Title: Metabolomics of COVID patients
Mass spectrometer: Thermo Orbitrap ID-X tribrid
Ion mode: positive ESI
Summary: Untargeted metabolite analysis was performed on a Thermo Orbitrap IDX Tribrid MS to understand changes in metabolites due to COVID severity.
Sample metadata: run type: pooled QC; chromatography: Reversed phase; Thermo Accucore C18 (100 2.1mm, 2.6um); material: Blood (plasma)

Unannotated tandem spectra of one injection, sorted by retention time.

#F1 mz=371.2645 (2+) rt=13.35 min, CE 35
major: 371.267 / 285.012 / 362.261 / 355.072 / 362.763
moderate: 198.969 / 264.270 / 356.073 / 91.058 / 180.958 / 162.948 / 286.013 / 86.097 / 240.032 / 197.078 / 129.525 / 93.070 / 268.980

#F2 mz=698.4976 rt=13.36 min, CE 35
major: 119.086
moderate: 681.477
minor: 91.055

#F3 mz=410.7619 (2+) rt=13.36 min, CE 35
major: 343.194 / 478.329
moderate: 344.197 / 479.332
minor: 163.015 / 419.255 / 125.000 / 361.204

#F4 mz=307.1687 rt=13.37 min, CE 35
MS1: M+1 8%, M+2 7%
major: 60.081
moderate: 183.050
minor: 201.061 / 247.012 / 279.038 / 197.065 / 215.076

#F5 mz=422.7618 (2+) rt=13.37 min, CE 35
major: 367.194 / 478.329
moderate: 368.197 / 479.332
minor: 163.015 / 419.255 / 125.000

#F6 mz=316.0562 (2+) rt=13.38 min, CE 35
major: 316.056
moderate: 325.061 / 325.561
minor: 288.052 / 332.069 / 91.057 / 332.569 / 167.055 / 295.060 / 288.553 / 251.042 / 429.037 / 105.073 / 251.542 / 258.551 / 447.050 / 373.031 / 295.561

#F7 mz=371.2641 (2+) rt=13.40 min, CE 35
major: 371.267 / 362.262
moderate: 264.270 / 198.969 / 355.072 / 216.980 / 285.012 / 362.764 / 387.280 / 91.058 / 86.097 / 215.089 / 258.043 / 387.782
minor: 230.996 / 197.078 / 104.108 / 184.074

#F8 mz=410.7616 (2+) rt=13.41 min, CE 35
major: 343.194 / 478.329
moderate: 344.197 / 479.332
minor: 163.015 / 419.255 / 125.000 / 361.204

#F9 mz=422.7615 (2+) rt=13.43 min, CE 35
major: 367.194 / 478.329
moderate: 368.197 / 479.332
minor: 163.015 / 419.255 / 125.000

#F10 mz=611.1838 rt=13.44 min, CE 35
major: 356.072 / 355.071 / 91.058 / 239.096 / 285.011 / 299.064 / 611.188
moderate: 300.064 / 167.056 / 286.011 / 240.097 / 419.997 / 105.074 / 418.998
minor: 416.038 / 373.082 / 225.044 / 374.082

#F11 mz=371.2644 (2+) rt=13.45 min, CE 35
major: 371.267 / 362.262
moderate: 264.270 / 216.980 / 198.969 / 362.763 / 387.280 / 258.043 / 86.097 / 138.531
minor: 355.072 / 215.088 / 184.074 / 230.996 / 145.538 / 104.108 / 212.985 / 285.012

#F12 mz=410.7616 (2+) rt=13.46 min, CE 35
major: 343.194 / 478.328
moderate: 344.197 / 479.332
minor: 361.204 / 163.015 / 419.255 / 125.000 / 375.220

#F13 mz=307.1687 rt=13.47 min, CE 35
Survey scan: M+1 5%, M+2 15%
major: 60.081
moderate: 183.050
minor: 201.061 / 197.066 / 279.038 / 247.012 / 215.076

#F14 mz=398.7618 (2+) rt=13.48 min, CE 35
major: 319.194 / 478.329 / 337.205
moderate: 320.197 / 479.332 / 86.096
minor: 163.015 / 313.205 / 125.000 / 419.255 / 184.073 / 321.210 / 197.078 / 338.209 / 502.329 / 476.313 / 339.220

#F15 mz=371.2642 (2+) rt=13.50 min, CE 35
major: 371.267 / 362.262
moderate: 264.271 / 216.980 / 198.969 / 362.764 / 86.097 / 387.280 / 258.043 / 138.531
minor: 230.996 / 243.638 / 184.075 / 355.073 / 378.276 / 212.985 / 104.108 / 93.071

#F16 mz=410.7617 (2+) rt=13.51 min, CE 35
major: 343.194 / 478.329
moderate: 344.197 / 479.332 / 361.204
minor: 163.015 / 419.255 / 375.220 / 125.000

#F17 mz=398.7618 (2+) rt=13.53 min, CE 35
major: 319.194 / 478.329 / 337.205
moderate: 479.332 / 86.096 / 320.198
minor: 163.015 / 338.208 / 125.000 / 419.256 / 321.210 / 313.205 / 502.329 / 295.194 / 184.073

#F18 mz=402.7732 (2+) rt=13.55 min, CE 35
major: 327.217 / 478.329 / 371.264
moderate: 328.219 / 362.259 / 479.332
minor: 264.268 / 343.269 / 361.279 / 419.255 / 184.073 / 125.000 / 163.015 / 345.227 / 180.957

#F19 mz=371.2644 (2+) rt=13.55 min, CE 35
major: 371.267 / 362.262
moderate: 198.969 / 264.271 / 216.980 / 362.764 / 387.281 / 86.097 / 258.043
minor: 104.108 / 138.531 / 540.450 / 145.538 / 184.075 / 378.275 / 230.996 / 212.985 / 418.206

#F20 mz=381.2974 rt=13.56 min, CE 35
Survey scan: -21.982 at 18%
major: 381.297
moderate: 209.078 / 321.167
minor: 109.101 / 265.271 / 292.999 / 123.042 / 123.080 / 95.085 / 264.935 / 237.006 / 104.107 / 293.174 / 283.992 / 135.117 / 193.084 / 121.101 / 177.089

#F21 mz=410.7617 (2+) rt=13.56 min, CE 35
major: 343.194 / 478.329
moderate: 344.197 / 479.332
minor: 361.205 / 163.016 / 419.255 / 375.220 / 125.000

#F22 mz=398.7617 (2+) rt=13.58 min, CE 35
major: 319.194 / 478.329 / 337.205
moderate: 479.332 / 86.096 / 320.198
minor: 163.015 / 125.000 / 419.256 / 184.073 / 313.205 / 338.208 / 295.194 / 321.210 / 502.329

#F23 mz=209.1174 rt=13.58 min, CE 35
major: 84.960
moderate: 56.965
minor: 102.970 / 116.986

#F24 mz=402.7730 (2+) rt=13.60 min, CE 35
major: 327.217 / 478.329 / 371.264
moderate: 328.219 / 362.259 / 479.332
minor: 345.227 / 419.256 / 163.015 / 125.000 / 264.268 / 184.073 / 361.279 / 180.957 / 343.269 / 198.967

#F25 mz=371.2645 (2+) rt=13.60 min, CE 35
major: 371.267 / 362.262
moderate: 264.270 / 216.980 / 198.969 / 362.763 / 387.281 / 86.097 / 258.043
minor: 104.108 / 138.531 / 243.638 / 355.073 / 184.074 / 230.996 / 378.275 / 212.985 / 285.012

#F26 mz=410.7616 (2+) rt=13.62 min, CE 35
major: 343.194 / 478.329
moderate: 344.197 / 479.332
minor: 361.205 / 163.016 / 419.255 / 125.000 / 375.220

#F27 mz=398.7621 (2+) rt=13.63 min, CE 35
major: 337.205 / 478.329 / 319.194 / 351.220
moderate: 479.332 / 86.096 / 338.208 / 163.015
minor: 125.000 / 419.255 / 320.197 / 352.223 / 313.204 / 184.073 / 502.329 / 339.219 / 331.215 / 355.215

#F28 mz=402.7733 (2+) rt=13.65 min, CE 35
major: 327.217 / 478.329 / 371.264
moderate: 328.219 / 362.259 / 479.332
minor: 345.227 / 163.015 / 264.268 / 125.000 / 419.256 / 343.269 / 180.957 / 184.073 / 198.968 / 361.280

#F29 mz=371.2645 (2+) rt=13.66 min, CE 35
major: 371.267 / 362.262
moderate: 264.271 / 198.969 / 216.980 / 362.764 / 387.281 / 86.097 / 138.531
minor: 258.043 / 184.075 / 355.073 / 378.275 / 104.108 / 230.996 / 285.012 / 540.450 / 387.782

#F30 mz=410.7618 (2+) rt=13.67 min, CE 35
major: 343.194 / 478.329
moderate: 344.197 / 479.332
minor: 361.205 / 163.016 / 419.255 / 125.000 / 375.220

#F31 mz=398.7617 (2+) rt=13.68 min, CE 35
major: 337.205 / 478.329 / 319.194 / 351.220
moderate: 479.332 / 86.096 / 338.208 / 163.015
minor: 419.256 / 125.000 / 313.205 / 320.198 / 184.073 / 352.224 / 331.216 / 339.220 / 502.329 / 398.762

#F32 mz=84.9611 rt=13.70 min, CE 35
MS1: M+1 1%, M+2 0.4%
major: 56.965 / 84.960
minor: 70.981

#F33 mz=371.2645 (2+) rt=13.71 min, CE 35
major: 371.268 / 362.263
moderate: 264.271 / 198.970 / 216.981 / 362.765 / 355.073 / 387.282 / 138.531 / 285.013 / 86.097 / 258.044
minor: 104.108 / 91.058 / 230.997 / 212.986 / 184.075 / 418.208

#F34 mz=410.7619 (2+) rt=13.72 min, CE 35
major: 343.194 / 478.329
moderate: 344.198 / 479.332 / 361.205
minor: 163.016 / 419.256 / 375.221 / 125.000 / 184.073

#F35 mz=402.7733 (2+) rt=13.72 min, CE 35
major: 327.217 / 478.329 / 371.264
moderate: 328.219 / 362.259 / 479.332
minor: 163.015 / 345.227 / 419.256 / 343.269 / 125.000 / 180.957 / 184.073 / 361.279 / 264.268 / 240.030

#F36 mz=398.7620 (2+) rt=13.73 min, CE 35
major: 337.205 / 478.329 / 319.194
moderate: 351.220 / 479.333 / 86.096 / 338.208
minor: 163.015 / 419.256 / 125.000 / 502.329 / 313.205 / 320.198 / 352.224 / 184.073 / 331.215 / 398.761

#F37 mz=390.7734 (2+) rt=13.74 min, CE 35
major: 478.329 / 149.023 / 321.228 / 303.217
moderate: 479.333 / 322.230 / 86.097 / 304.220 / 295.195
minor: 312.960 / 167.034 / 313.205 / 419.255 / 163.016 / 358.997 / 125.000 / 315.007 / 335.244

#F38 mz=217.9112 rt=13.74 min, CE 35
major: 84.960 / 56.965 / 129.066 / 55.054 / 82.077 / 102.971
moderate: 211.007 / 177.014 / 94.073 / 110.029 / 95.013 / 202.772

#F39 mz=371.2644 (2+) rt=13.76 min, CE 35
major: 371.267 / 362.262
moderate: 264.271 / 216.980 / 198.969 / 355.072 / 285.012 / 91.058 / 362.764 / 86.097 / 387.281 / 258.043
minor: 138.531 / 104.108 / 184.075 / 230.996 / 180.959 / 93.071

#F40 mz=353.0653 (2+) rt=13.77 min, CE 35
major: 353.068
moderate: 316.058
minor: 149.046 / 316.558 / 288.054 / 123.081 / 265.143 / 485.051 / 279.050 / 91.058 / 167.057 / 181.085 / 123.042 / 288.553 / 95.086 / 223.095 / 503.059 / 173.537

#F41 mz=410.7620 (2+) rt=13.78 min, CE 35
major: 343.194 / 478.328
moderate: 344.197 / 479.332
minor: 163.015 / 419.255 / 125.000 / 361.204

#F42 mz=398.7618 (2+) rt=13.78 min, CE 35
major: 337.205 / 478.329 / 319.194
moderate: 351.220 / 479.333 / 86.096 / 338.208
minor: 163.015 / 419.256 / 125.000 / 313.205 / 320.198 / 352.224 / 331.216 / 502.329 / 184.073 / 339.220

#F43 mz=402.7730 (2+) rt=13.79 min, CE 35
major: 327.217 / 478.329 / 371.264
moderate: 328.219 / 362.259 / 479.332
minor: 345.227 / 163.015 / 361.279 / 343.269 / 125.000 / 419.255 / 264.268 / 180.957

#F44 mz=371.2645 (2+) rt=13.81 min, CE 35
major: 371.267 / 362.262 / 355.072
moderate: 285.012 / 198.969 / 264.270 / 91.058 / 216.980 / 86.097 / 362.764 / 138.531 / 387.281
minor: 258.043 / 230.995 / 104.108 / 540.449 / 355.028 / 93.071

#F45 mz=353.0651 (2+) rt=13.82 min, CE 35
major: 353.068
moderate: 316.058
minor: 149.046 / 288.054 / 316.559 / 279.049 / 91.058 / 429.041 / 355.021 / 485.050 / 279.549 / 265.143 / 559.070 / 123.043 / 167.057 / 123.081 / 288.555 / 181.085

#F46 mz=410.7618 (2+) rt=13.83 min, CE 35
major: 343.194 / 478.329
moderate: 344.197 / 479.332
minor: 163.015 / 419.255 / 125.000 / 361.205

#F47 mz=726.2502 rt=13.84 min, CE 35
major: 542.495 / 543.498 / 667.492 / 666.488 / 86.097 / 146.983
minor: 195.915 / 209.246 / 85.926 / 242.773 / 391.982 / 280.265 / 185.007 / 87.100

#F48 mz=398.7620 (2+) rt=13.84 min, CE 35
major: 319.194 / 478.329 / 337.205
moderate: 320.198 / 479.332 / 86.096
minor: 163.015 / 338.208 / 419.256 / 313.205 / 125.000 / 502.329 / 295.194

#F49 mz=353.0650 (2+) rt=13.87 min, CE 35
major: 353.067
moderate: 316.058
minor: 149.046 / 288.054 / 316.558 / 91.058 / 279.049 / 485.050 / 355.021 / 167.057 / 429.041 / 288.554 / 251.044 / 299.013 / 221.035 / 223.095 / 279.548 / 559.068

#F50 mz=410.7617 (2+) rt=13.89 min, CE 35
major: 343.194 / 478.329
moderate: 344.197 / 479.332
minor: 419.256 / 163.015 / 125.000 / 361.205

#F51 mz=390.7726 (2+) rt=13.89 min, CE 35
major: 478.328 / 321.227 / 303.217 / 149.023
moderate: 479.332 / 322.229 / 86.096 / 304.219
minor: 125.000 / 419.255 / 313.204 / 335.243 / 163.015 / 358.996 / 167.034 / 328.971 / 321.965 / 173.537

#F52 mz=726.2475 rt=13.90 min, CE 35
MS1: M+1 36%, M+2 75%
major: 666.488 / 542.494 / 543.497 / 667.490 / 86.097 / 146.983
moderate: 357.205 / 478.335 / 337.207 / 490.235 / 138.110 / 217.958

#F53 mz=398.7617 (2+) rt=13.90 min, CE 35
major: 319.194 / 478.329 / 337.205
moderate: 320.198 / 479.332 / 86.096
minor: 163.015 / 419.256 / 338.208 / 313.205 / 125.000 / 502.329

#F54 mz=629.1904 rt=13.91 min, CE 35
major: 629.191
minor: 86.096 / 261.147 / 241.092 / 95.085

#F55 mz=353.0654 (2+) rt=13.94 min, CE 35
major: 353.065
minor: 316.056 / 149.045 / 316.556 / 288.052 / 279.047 / 91.058 / 429.038 / 485.045 / 355.019 / 167.056 / 279.547 / 288.553 / 299.011 / 559.065 / 251.042 / 411.027 / 503.056

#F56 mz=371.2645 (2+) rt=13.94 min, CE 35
major: 355.072 / 371.267 / 285.012 / 91.058 / 362.262
moderate: 180.959 / 197.078 / 264.270 / 198.969 / 268.981 / 337.017 / 240.032 / 356.073 / 362.763 / 267.048 / 86.097 / 162.948
minor: 93.071

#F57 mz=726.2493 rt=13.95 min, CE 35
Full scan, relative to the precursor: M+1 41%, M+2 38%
major: 542.495 / 543.498 / 667.493 / 86.097 / 146.983 / 666.488 / 357.206
moderate: 184.074 / 319.195 / 429.092 / 473.184 / 592.364 / 268.211 / 100.007 / 113.138 / 235.024 / 121.027

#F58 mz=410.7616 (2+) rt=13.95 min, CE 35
major: 343.194 / 478.329
moderate: 344.197 / 479.332
minor: 163.015 / 419.255 / 125.000 / 361.205

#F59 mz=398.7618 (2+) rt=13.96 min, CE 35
major: 319.194 / 478.329 / 337.205
moderate: 479.332 / 320.198 / 86.097
minor: 163.016 / 419.256 / 313.205 / 125.000 / 338.208 / 502.329 / 295.195

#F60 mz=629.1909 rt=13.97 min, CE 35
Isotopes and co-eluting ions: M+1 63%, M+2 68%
major: 629.191
minor: 614.169

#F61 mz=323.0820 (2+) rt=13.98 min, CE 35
major: 323.082 / 262.990
moderate: 181.017 / 163.007 / 244.979 / 199.028 / 149.045 / 295.053 / 425.080 / 281.001 / 221.085 / 239.095
minor: 167.056 / 221.034 / 277.006 / 91.058 / 369.071 / 426.081

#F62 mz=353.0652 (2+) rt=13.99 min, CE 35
major: 353.068
minor: 316.058 / 149.046 / 316.558 / 288.054 / 279.049 / 91.058 / 355.021 / 429.041 / 485.049 / 288.554 / 167.057 / 251.044 / 279.549 / 411.031 / 559.069 / 299.013 / 281.003

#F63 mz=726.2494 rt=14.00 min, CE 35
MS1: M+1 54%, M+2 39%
major: 542.495 / 666.487 / 543.498 / 86.097 / 667.490 / 146.983
moderate: 337.275 / 554.949 / 429.092 / 90.057 / 382.672 / 184.074 / 621.350

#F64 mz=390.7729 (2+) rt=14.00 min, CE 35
major: 478.329 / 321.227 / 303.217 / 149.023
moderate: 479.333 / 322.230 / 86.096 / 304.219 / 313.205
minor: 163.016 / 419.255 / 339.238 / 321.965 / 125.000 / 167.034 / 335.242 / 184.073 / 358.994

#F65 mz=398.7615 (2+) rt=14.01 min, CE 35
major: 319.194 / 478.329 / 337.205
moderate: 479.332 / 320.198 / 86.097
minor: 163.016 / 419.255 / 125.000 / 313.205 / 338.208 / 502.329 / 295.195

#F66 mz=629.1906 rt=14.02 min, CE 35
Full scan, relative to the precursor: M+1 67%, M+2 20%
major: 629.191
minor: 614.169

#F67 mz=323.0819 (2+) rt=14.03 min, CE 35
major: 323.082 / 262.990
moderate: 181.017 / 149.045 / 425.079 / 244.979 / 295.053 / 163.007 / 221.084 / 199.028 / 91.058 / 239.095
minor: 281.001 / 369.071 / 221.034 / 167.056 / 239.044 / 277.005

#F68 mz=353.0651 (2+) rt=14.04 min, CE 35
major: 353.068
moderate: 316.058
minor: 149.046 / 316.558 / 288.054 / 485.050 / 91.058 / 279.049 / 355.021 / 429.041 / 167.057 / 288.554 / 559.069 / 279.550 / 251.044 / 221.035 / 299.013 / 295.056

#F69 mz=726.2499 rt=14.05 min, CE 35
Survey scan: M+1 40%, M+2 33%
major: 542.494 / 667.492 / 666.489 / 543.498 / 86.097 / 146.982 / 357.205
moderate: 110.072 / 613.720 / 562.113 / 558.248 / 256.096 / 172.906 / 231.131

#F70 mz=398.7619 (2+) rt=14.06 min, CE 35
major: 319.194 / 478.329 / 337.205
moderate: 479.332 / 320.198 / 86.097
minor: 163.016 / 419.256 / 125.000 / 313.205 / 338.208 / 295.195 / 502.329

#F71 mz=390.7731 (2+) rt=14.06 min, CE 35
major: 478.329 / 321.227 / 303.217 / 149.023
moderate: 322.229 / 479.332 / 86.096 / 304.219 / 163.015
minor: 419.255 / 125.000 / 313.205 / 335.242 / 315.006 / 173.536 / 328.972 / 339.236 / 167.034

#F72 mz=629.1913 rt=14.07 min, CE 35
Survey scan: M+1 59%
major: 629.191
minor: 173.536

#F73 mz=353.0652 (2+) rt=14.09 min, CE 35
major: 353.068
moderate: 316.058
minor: 316.559 / 149.046 / 288.054 / 485.050 / 91.058 / 279.048 / 429.041 / 251.044 / 355.022 / 167.057 / 288.554 / 265.143 / 123.042 / 221.036 / 486.050 / 503.060

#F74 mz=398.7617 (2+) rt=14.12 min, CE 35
major: 319.194 / 478.329 / 337.205
moderate: 479.332 / 320.198 / 86.096
minor: 163.015 / 419.255 / 125.000 / 313.205 / 338.208 / 502.329 / 184.073 / 295.194
